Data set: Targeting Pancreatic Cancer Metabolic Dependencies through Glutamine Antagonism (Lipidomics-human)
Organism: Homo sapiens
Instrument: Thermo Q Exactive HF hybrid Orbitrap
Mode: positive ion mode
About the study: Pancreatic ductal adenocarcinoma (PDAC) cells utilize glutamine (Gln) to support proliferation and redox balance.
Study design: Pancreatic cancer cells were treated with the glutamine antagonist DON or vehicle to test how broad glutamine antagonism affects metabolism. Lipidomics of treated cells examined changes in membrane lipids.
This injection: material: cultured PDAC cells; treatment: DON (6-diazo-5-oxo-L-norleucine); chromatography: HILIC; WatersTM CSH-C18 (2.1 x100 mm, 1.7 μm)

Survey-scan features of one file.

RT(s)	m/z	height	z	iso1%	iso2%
186	121.448	3.4e4	-	-	-
186	170.092	3.3e4	-	-	-
186	366.187	3.0e4	-	-	-
186	166.123	2.9e4	-	-	-
188	193.143	1.8e5	-	-	-
188	182.081	1.8e5	-	-	-
188	136.087	1.4e5	-	-	-
188	157.097	1.3e5	-	-	-
188	179.064	1.1e5	-	-	-
188	154.098	5.7e4	-	-	-
188	238.035	5.5e4	-	-	-
188	77.744	5.2e4	-	-	-
188	201.160	4.3e4	-	-	-
188	165.102	3.6e4	-	-	-
188	243.170	3.2e4	-	-	-
188	155.107	3.1e4	-	-	-
188	253.164	2.9e4	-	-	-
188	223.155	2.8e4	-	-	-
189	128.107	1.8e5	-	-	-
189	186.095	1.6e5	-	-	-
189	73.066	1.4e5	-	-	-
189	253.979	1.1e5	-	-	-
189	211.123	9.9e4	-	-	-
189	229.118	9.5e4	-	-	-
189	197.003	9.4e4	-	-	-
189	117.091	9.4e4	-	-	-
189	354.409	9.1e4	-	-	-
189	164.074	7.8e4	-	-	-
189	190.090	5.8e4	-	-	-
189	371.254	5.3e4	-	-	-
189	366.139	3.0e4	-	-	-
189	240.159	2.8e4	-	-	-
189	257.209	2.8e4	-	-	-
189	188.085	2.6e4	-	-	-
189	292.211	2.5e4	-	-	-
189	485.981	2.4e4	-	-	-
190	229.086	1.6e5	-	-	-
190	211.144	1.3e5	-	-	-
190	327.201	1.2e5	-	-	-
190	169.134	4.4e4	-	-	-
